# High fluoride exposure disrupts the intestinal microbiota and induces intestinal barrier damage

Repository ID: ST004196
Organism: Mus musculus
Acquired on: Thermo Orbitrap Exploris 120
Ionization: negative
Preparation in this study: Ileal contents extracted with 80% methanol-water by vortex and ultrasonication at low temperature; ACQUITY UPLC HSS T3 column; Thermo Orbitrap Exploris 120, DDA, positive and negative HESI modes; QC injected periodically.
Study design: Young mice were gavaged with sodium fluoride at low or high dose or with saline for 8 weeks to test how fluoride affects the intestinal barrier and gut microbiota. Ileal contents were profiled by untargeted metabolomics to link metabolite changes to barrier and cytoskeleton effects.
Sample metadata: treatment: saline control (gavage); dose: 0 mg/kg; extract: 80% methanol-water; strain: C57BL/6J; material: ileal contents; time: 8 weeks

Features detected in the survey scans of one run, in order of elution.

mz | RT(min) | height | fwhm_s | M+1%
474.3614 | 6.69 | 5.3e5 | 2 | -
442.3318 | 6.70 | 1.8e6 | 2 | 34
399.3470 | 6.70 | 1.6e6 | 3 | 28
616.4608 | 6.70 | 1.3e6 | 2 | 54
397.3680 | 6.70 | 1.0e6 | 3 | 37
388.2849 | 6.70 | 9.0e5 | 2 | -
616.2056 | 6.70 | 8.9e5 | 4 | 39
384.2206 | 6.70 | 8.1e5 | 3 | -
321.2194 | 6.70 | 7.7e5 | 16 | -
383.3519 | 6.70 | 7.5e5 | 3 | -
451.1624 | 6.70 | 7.4e5 | 5 | -
630.5086 | 6.70 | 7.4e5 | 5 | 49
700.6074 | 6.70 | 6.3e5 | 3 | 62
728.6390 | 6.70 | 6.1e5 | 2 | 47
466.0706 | 6.70 | 1.1e6 | 4 | -
819.6257 | 6.70 | 1.0e6 | 2 | 59
542.2569 | 6.70 | 7.2e5 | 1 | -
809.6396 | 6.70 | 5.1e5 | 2 | 68
633.4360 | 6.71 | 1.0e6 | 4 | -
429.1940 | 6.71 | 1.7e6 | 2 | 30
785.6395 | 6.71 | 1.3e6 | 2 | 62
510.2518 | 6.71 | 1.1e6 | 2 | 44
100.9293 | 6.71 | 1.1e6 | 2 | -
709.3968 | 6.71 | 7.0e5 | 4 | -
490.2466 | 6.71 | 5.6e5 | 2 | 33
455.3115 | 6.72 | 1.2e6 | 2 | 33
504.2413 | 6.72 | 9.2e5 | 2 | 44
404.3159 | 6.73 | 2.4e6 | 3 | 33
460.3036 | 6.73 | 5.3e5 | 2 | 33
386.2724 | 6.75 | 1.7e6 | 3 | 24
850.4975 | 6.75 | 1.4e6 | 4 | -
486.1979 | 6.76 | 6.3e5 | 3 | 33
878.4918 | 6.76 | 5.3e5 | 3 | 65
234.8194 | 6.77 | 6.0e5 | 5 | -
851.4999 | 6.78 | 7.1e5 | 5 | -
591.2656 | 6.78 | 4.9e5 | 5 | -
768.5383 | 6.79 | 1.2e6 | 6 | 46
554.3362 | 6.79 | 8.7e5 | 7 | 42
402.1624 | 6.79 | 8.3e5 | 2 | -
429.1732 | 6.80 | 4.1e6 | 3 | 33
